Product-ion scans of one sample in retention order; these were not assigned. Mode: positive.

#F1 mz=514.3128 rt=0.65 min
55.0584: 0.01
83.0876: 0.03
100.1140: 0.32
119.0870: 0.15
135.0811: 0.03
281.1379: 0.03
415.2101: 0.28
454.1582: 0.02
512.6807: 0.01
514.3132: 1.00

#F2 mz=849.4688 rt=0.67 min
119.0865: 0.19
120.0902: 0.10
135.0816: 0.04
136.0834: 0.03
281.1359: 0.05
282.1423: 0.06
283.1432: 0.03
415.2097: 0.52
416.2129: 1.00
417.2163: 0.98
418.2183: 0.49
432.2340: 0.24
433.2382: 0.52
434.2419: 0.45
435.2448: 0.25
437.1917: 0.06
453.1647: 0.04

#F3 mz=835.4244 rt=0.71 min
421.2180: 1.00
437.1897: 0.12
453.1633: 0.05
835.4152: 0.54

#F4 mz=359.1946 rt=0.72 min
88.1145: 0.01
229.0361: 0.02
230.0497: 0.02
239.0152: 0.04
240.9913: 0.04
300.1537: 0.05
313.1898: 0.03
326.1856: 0.01
341.1785: 0.34
341.2100: 0.28
342.0969: 0.18
342.2585: 0.05
359.1975: 1.00

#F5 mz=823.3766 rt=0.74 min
409.1716: 0.15
437.1923: 1.00
453.1660: 0.03
455.1666: 0.04
823.3719: 0.43

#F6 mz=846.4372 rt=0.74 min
119.0863: 0.10
135.0809: 0.03
281.1381: 0.07
415.2095: 1.00
432.2367: 0.28
846.4359: 0.14

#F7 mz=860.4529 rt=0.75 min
119.0861: 0.09
133.1011: 0.04
295.1546: 0.04
415.2111: 0.28
429.2260: 1.00
432.2360: 0.13
437.1898: 0.08
445.0960: 0.03
445.2398: 0.03
446.0990: 0.03
446.2524: 0.65
474.2764: 0.06
860.4489: 0.39

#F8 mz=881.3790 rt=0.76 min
453.1657: 0.21
467.1814: 1.00
881.3824: 0.21

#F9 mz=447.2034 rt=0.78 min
119.0871: 0.09
120.0873: 0.07
133.1003: 0.06
134.1054: 0.03
135.0803: 0.03
165.0294: 0.11
175.0142: 0.03
241.0639: 0.02
255.2105: 0.06
273.2202: 0.08
297.1216: 0.07
331.1284: 0.07
353.1854: 0.16
365.1362: 0.03
387.1939: 0.11
391.1398: 0.05
391.1659: 0.03
416.2092: 0.03
429.3127: 0.04
429.8945: 0.10
430.2279: 0.52
447.2036: 1.00

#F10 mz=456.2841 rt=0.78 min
88.1138: 0.76
133.0856: 0.03
177.1106: 0.03
327.1980: 0.03
439.3272: 0.15
456.2859: 1.00

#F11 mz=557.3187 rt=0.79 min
119.0891: 0.09
133.0871: 0.06
143.1173: 0.36
143.1554: 0.07
229.0567: 0.20
327.1985: 0.04
363.1308: 0.28
370.0411: 0.08
371.2253: 0.07
372.2348: 0.16
415.2074: 0.18
427.2878: 0.09
437.1885: 0.14
453.1418: 0.06
459.1789: 0.06
475.1223: 0.07
475.1522: 0.25
497.1944: 1.00
504.1095: 0.11
519.1841: 0.10
540.4137: 0.12
557.3191: 0.30

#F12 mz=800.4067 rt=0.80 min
119.0864: 0.10
281.1385: 0.07
313.1187: 0.13
369.1804: 0.58
386.2072: 0.28
415.2091: 1.00
432.2355: 0.27
800.4080: 0.32

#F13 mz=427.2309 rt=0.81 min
59.0641: 0.27
88.1126: 0.01
100.1130: 0.02
133.0660: 0.01
133.0900: 0.01
262.9740: 0.02
283.1712: 0.02
344.9848: 0.02
345.0002: 0.01
345.1772: 0.02
367.2526: 0.01
374.2751: 0.03
409.3211: 0.04
410.3058: 0.03
410.3199: 0.06
427.2337: 1.00

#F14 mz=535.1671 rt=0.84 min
414.9458: 0.03
437.1926: 0.10
453.1644: 1.00
475.1451: 0.21
535.1615: 0.30

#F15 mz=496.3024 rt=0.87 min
83.0886: 0.01
100.1127: 0.14
119.0842: 0.03
197.1861: 0.01
263.1281: 0.02
283.1747: 0.02
365.1404: 0.01
397.1992: 0.04
438.1987: 0.03
479.3526: 0.01
479.3752: 0.01
496.3013: 1.00

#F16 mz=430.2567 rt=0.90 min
88.1135: 1.00
133.0643: 0.28
251.1278: 0.23
279.1230: 0.05
385.2013: 0.05
413.1929: 0.09
430.2555: 0.94

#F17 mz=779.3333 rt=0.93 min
365.1340: 0.57
381.1067: 0.06
437.1907: 1.00
779.3349: 0.29

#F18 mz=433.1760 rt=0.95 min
119.0861: 0.35
120.0889: 0.17
133.0637: 0.07
134.0683: 0.05
135.0798: 0.11
136.0839: 0.08
281.1380: 0.07
282.1403: 0.13
415.2121: 0.03
416.2133: 1.00
433.1703: 0.13

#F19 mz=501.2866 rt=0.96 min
59.0627: 0.47
87.0589: 0.05
88.1093: 0.04
97.0810: 0.04
102.1305: 0.22
103.1311: 0.13
119.0889: 0.17
133.0677: 0.08
187.1526: 0.06
277.1066: 0.06
297.1294: 0.08
319.0798: 0.16
360.2663: 0.04
381.1028: 0.06
415.1911: 0.05
415.2127: 0.46
419.1974: 0.50
441.0442: 0.05
441.1221: 1.00
441.1725: 0.15
441.3584: 0.09
442.2039: 0.09

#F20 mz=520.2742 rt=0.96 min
88.1132: 0.18
184.0732: 0.11
217.0982: 0.07
353.1949: 0.05
438.1943: 0.09
447.1633: 0.04
503.2281: 1.00
520.2790: 0.66

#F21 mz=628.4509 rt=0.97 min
197.1892: 0.07
230.2463: 0.91
415.2515: 0.03
548.3668: 0.03
568.2803: 0.03
611.4199: 0.04
628.4533: 1.00

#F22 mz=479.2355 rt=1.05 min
88.1151: 0.03
119.0852: 0.02
240.2344: 0.02
399.3044: 0.11
419.0147: 0.03
419.1832: 0.55
434.1958: 0.02
462.3087: 0.06
479.2417: 1.00

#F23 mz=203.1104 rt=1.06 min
82.9997: 0.62
101.0084: 0.52
102.1284: 0.08
125.0441: 0.04
133.1138: 0.04
143.0172: 0.06
143.0574: 1.00
167.0808: 0.16

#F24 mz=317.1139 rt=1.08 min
69.0698: 0.01
98.1025: 0.01
98.9745: 0.01
109.1016: 0.01
156.1463: 0.01
161.1342: 0.01
196.9155: 0.02
196.9504: 0.02
198.9649: 0.01
213.2378: 0.01
219.1355: 0.01
236.2431: 0.01
246.2292: 0.03
256.9619: 0.14
257.0070: 0.01
264.2380: 0.06
281.2464: 0.02
282.2490: 0.12
299.2564: 0.01
300.1434: 0.01
300.2594: 0.07
317.1126: 1.00

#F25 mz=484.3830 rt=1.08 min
88.0773: 0.02
88.1134: 0.26
89.0620: 0.05
100.1146: 0.02
133.0861: 0.05
177.1121: 0.04
184.0724: 0.04
185.0750: 0.01
186.0775: 0.03
221.1405: 0.02
229.2129: 0.03
239.1521: 0.01
273.2416: 0.04
283.1755: 0.02
327.1999: 0.18
397.2124: 0.01
424.1944: 0.01
449.3713: 0.01
466.3160: 0.02
467.3537: 0.26
484.3778: 1.00

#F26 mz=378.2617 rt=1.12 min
83.0879: 0.11
100.1134: 1.00
256.9648: 0.07
257.9644: 0.06
279.0916: 0.05
378.2651: 0.66

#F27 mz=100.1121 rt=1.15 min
53.0418: 0.05
55.0572: 1.00
58.0680: 0.04
83.0875: 0.81
100.1144: 0.85

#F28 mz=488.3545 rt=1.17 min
89.0605: 0.02
119.0852: 0.07
121.0624: 0.03
133.0655: 0.09
133.0827: 0.05
135.0799: 0.03
165.0898: 0.04
177.1098: 0.03
209.1172: 0.03
231.0970: 0.04
233.1924: 0.04
249.1104: 0.07
277.2197: 0.08
309.1647: 0.03
337.1681: 0.03
359.2045: 0.20
391.3390: 0.02
415.2084: 0.21
425.2303: 0.03
471.2737: 0.08
471.3285: 0.54
488.3541: 1.00

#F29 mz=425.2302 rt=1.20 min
85.0326: 0.09
86.0359: 0.05
107.0829: 0.05
123.1165: 0.04
133.0650: 1.00
134.0941: 0.05
135.0760: 0.05
141.0872: 0.08
151.0762: 0.05
159.1174: 0.17
177.1234: 0.07
233.1141: 0.06
239.1474: 0.09
240.1521: 0.09
244.9292: 0.06
249.1140: 0.16
275.1581: 0.12
291.1571: 0.79
352.0953: 0.08
408.1560: 0.28
408.3461: 0.06
425.2277: 0.52

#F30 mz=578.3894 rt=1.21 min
184.0725: 0.16
502.3248: 0.06
520.3366: 1.00
578.3889: 0.16

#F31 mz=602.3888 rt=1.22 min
184.0725: 0.13
526.3250: 0.06
544.3375: 1.00
602.3900: 0.14

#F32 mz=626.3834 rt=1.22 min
104.1078: 0.03
184.0717: 0.10
550.3230: 0.04
566.3088: 0.05
568.3349: 1.00
626.3870: 0.13

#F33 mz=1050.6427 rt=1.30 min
184.0744: 0.01
483.2478: 0.01
504.3067: 0.01
520.3376: 0.05
521.3347: 0.01
534.3461: 0.01
542.3165: 0.03
544.3435: 0.01
545.3331: 0.01
558.2906: 0.01
568.3359: 0.01
790.9908: 0.01
1037.6587: 0.01
1039.6652: 0.15
1050.6494: 1.00

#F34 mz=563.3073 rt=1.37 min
104.1059: 0.03
136.9252: 0.01
184.0694: 0.01
343.1911: 0.04
397.1074: 0.01
507.2413: 0.01
526.3314: 0.01
533.7874: 0.04
544.3622: 0.02
563.3119: 1.00

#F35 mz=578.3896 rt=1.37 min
184.0730: 0.12
502.3269: 0.07
520.3379: 1.00
578.3897: 0.15

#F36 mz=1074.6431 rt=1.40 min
104.1056: 0.01
483.2398: 0.04
496.3406: 0.03
518.3171: 0.05
519.3182: 0.03
520.3299: 0.04
534.2935: 0.02
542.3199: 0.17
543.3246: 0.06
566.3214: 0.05
567.3255: 0.03
592.3276: 0.03
1014.6718: 0.02
1016.6704: 0.24
1037.6370: 0.03
1037.6599: 0.08
1061.6139: 0.03
1061.6425: 0.04
1061.6805: 0.02
1062.6387: 0.02
1063.6617: 0.05
1074.6517: 1.00

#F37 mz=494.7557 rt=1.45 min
88.1145: 0.11
104.1070: 0.20
125.0010: 0.03
184.0763: 1.00

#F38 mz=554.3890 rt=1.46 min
184.0732: 0.25
478.3267: 0.07
496.3382: 1.00
554.3904: 0.14

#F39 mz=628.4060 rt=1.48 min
104.1080: 0.03
184.0726: 0.12
496.3362: 0.12
497.3364: 0.15
552.3397: 0.06
570.3521: 1.00
628.4014: 0.15

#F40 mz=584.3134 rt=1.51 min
184.0725: 0.10
421.2280: 0.05
479.3299: 0.06
496.3347: 0.25
497.3398: 1.00
525.2349: 0.07

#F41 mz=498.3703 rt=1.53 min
86.0983: 0.05
104.1081: 0.24
105.1107: 0.09
125.0007: 0.07
184.0737: 1.00
185.0770: 0.49
186.0779: 0.39
315.2805: 0.05
480.3346: 0.64
496.7600: 0.05

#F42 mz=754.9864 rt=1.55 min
104.1081: 0.04
184.0726: 0.07
459.2487: 0.22
478.3252: 0.08
496.3370: 0.75
518.3188: 1.00
754.9863: 0.35

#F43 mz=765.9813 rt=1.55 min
459.2469: 0.27
518.3191: 1.00
765.9841: 0.28

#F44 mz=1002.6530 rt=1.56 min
459.2489: 0.01
496.3362: 0.11
518.3177: 0.07
754.9849: 0.01
991.6661: 0.40
1002.6510: 1.00

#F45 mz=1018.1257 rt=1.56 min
104.1088: 0.01
184.0735: 0.04
478.3335: 0.01
496.3372: 0.10
510.3606: 0.01
518.3192: 0.02
520.3352: 0.01
522.3577: 0.06
534.2943: 0.01
625.4401: 0.01
955.5018: 0.01
991.6558: 0.01
991.7029: 0.01
1011.6460: 0.01
1013.6455: 0.02
1014.6380: 0.01
1014.8646: 0.01
1018.1261: 1.00

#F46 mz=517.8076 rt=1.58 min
104.1090: 0.14
146.9802: 0.06
313.2759: 0.09
459.2461: 1.00
517.8097: 0.21

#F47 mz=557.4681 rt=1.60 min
89.0612: 0.18
133.0862: 0.32
134.0897: 0.09
177.1116: 0.17
178.1154: 0.07
221.1388: 0.05
283.1733: 0.03
327.2018: 0.05
328.2040: 0.04
371.2259: 0.78
372.2306: 1.00
499.3483: 0.11
526.3033: 0.04
527.3060: 0.08
540.4172: 0.29
555.6726: 0.03

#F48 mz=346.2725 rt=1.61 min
79.0556: 0.02
98.9855: 0.29
121.1050: 0.02
129.0670: 0.03
135.1090: 0.03
147.1143: 0.02
174.9926: 0.14
176.9899: 0.06
251.0039: 0.07
252.9965: 0.09
253.0120: 0.01
286.0539: 0.02
286.1788: 0.04
328.2267: 0.04
329.0071: 0.44
329.0868: 0.07
346.2748: 1.00

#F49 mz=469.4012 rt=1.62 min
89.0619: 0.18
90.0641: 0.04
133.0855: 0.26
134.0909: 0.10
177.1125: 0.13
178.1152: 0.07
195.1225: 0.04
239.1499: 0.04
240.1501: 0.03
283.1750: 0.93
284.1782: 1.00
452.3655: 0.60

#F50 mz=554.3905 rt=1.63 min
184.0734: 0.13
478.3262: 0.08
496.3377: 1.00
554.3901: 0.13

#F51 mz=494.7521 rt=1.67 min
88.1135: 1.00
184.0735: 0.47
375.1703: 0.12
431.1893: 0.03
477.2121: 0.03
477.2378: 0.12

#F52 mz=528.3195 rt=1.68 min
86.0979: 0.01
104.1078: 0.09
161.0174: 0.01
162.9462: 0.01
184.0724: 0.03
240.0963: 0.02
313.2714: 0.01
321.2079: 0.01
339.2886: 0.04
425.2650: 0.03
431.1814: 0.02
457.1967: 0.03
469.2880: 0.24
475.2050: 0.01
478.2628: 0.01
478.3273: 0.05
498.7818: 0.04
504.2606: 0.01
504.3453: 0.06
511.3198: 0.02
526.6563: 0.01
528.3185: 1.00

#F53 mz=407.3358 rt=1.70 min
59.0630: 0.04
88.1155: 0.02
89.0598: 0.11
95.0894: 0.04
98.9854: 0.04
123.1131: 0.12
133.0869: 0.22
155.0077: 0.33
239.1478: 0.39
239.1645: 0.15
286.9853: 0.07
323.1944: 0.07
324.1504: 0.05
347.1880: 0.62
347.2083: 0.14
407.3312: 1.00

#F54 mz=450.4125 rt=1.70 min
59.0617: 0.03
85.0295: 0.02
88.1130: 0.53
178.0990: 0.02
330.2073: 0.02
433.1223: 0.03
433.1512: 0.30
433.2097: 0.04
433.2456: 0.03
450.4109: 1.00

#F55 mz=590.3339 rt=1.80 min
100.1124: 0.06
183.0414: 0.07
229.0010: 0.23
379.1067: 0.05
435.1680: 1.00
473.2685: 0.05
491.2282: 0.30
510.4301: 0.05
532.3307: 0.05
590.3353: 0.76

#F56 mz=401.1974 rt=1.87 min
59.0634: 0.01
88.1107: 0.01
89.1163: 0.01
135.0801: 0.01
281.1831: 0.01
284.2731: 0.01
300.1765: 0.01
338.3227: 0.01
340.9511: 0.01
340.9712: 0.02
341.0877: 0.08
341.1814: 0.10
341.2274: 0.01
343.1868: 0.01
359.1707: 0.01
401.1952: 1.00

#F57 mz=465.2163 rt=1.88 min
119.0847: 0.10
131.0855: 0.06
165.0430: 0.04
167.0619: 0.05
197.0725: 0.08
208.1293: 0.04
213.0500: 0.06
220.1245: 0.28
223.1464: 0.10
225.0662: 0.08
235.1461: 1.00
237.1619: 0.24
259.0132: 0.09
281.1056: 0.10
299.1210: 0.10
313.1320: 0.11
331.1433: 0.53
409.1212: 0.07
465.2141: 0.44

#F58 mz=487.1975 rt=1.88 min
219.0543: 0.10
275.1371: 0.01
353.1245: 0.07
428.2744: 0.01
467.2340: 0.02
487.1975: 1.00

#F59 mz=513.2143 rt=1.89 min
184.0736: 0.07
186.0790: 0.06
457.1499: 1.00
495.3522: 0.07
513.2120: 0.36

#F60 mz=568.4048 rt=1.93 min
184.0738: 0.14
492.3441: 0.08
510.3548: 1.00
568.4075: 0.15

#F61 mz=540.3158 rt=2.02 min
89.0571: 0.06
104.1094: 0.23
133.0803: 0.11
184.0749: 0.12
197.1855: 0.07
219.1659: 0.07
327.1965: 0.39
353.1803: 0.05
406.2184: 0.11
411.0939: 0.06
433.2061: 0.10
437.1957: 0.13
441.2660: 0.06
467.1478: 0.10
473.2525: 0.32
482.3631: 1.00
492.3409: 0.09
505.4191: 0.11
510.3436: 0.06
523.4122: 0.10
523.4501: 0.05
532.3408: 0.38

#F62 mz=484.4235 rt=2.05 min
89.0611: 0.19
90.0651: 0.05
133.0863: 0.30
134.0898: 0.12
135.0938: 0.07
177.1104: 0.12
178.1174: 0.09
179.1179: 0.03
196.1261: 0.03
283.1750: 0.45
284.1774: 0.89
285.1796: 1.00
467.3819: 0.76

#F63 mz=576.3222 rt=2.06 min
88.1142: 0.33
119.0864: 0.26
133.0653: 0.06
263.1264: 0.11
307.1178: 0.03
397.1981: 0.11
411.1797: 0.05
531.2713: 0.64
576.3224: 1.00

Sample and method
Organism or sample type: Rattus norvegicus
Time: 14 week of age
Treatment: untrained control
Strain: high capacity runner (HCR)
Method: RP LC-QTOF
Material: plasma
Sex: Male
Title: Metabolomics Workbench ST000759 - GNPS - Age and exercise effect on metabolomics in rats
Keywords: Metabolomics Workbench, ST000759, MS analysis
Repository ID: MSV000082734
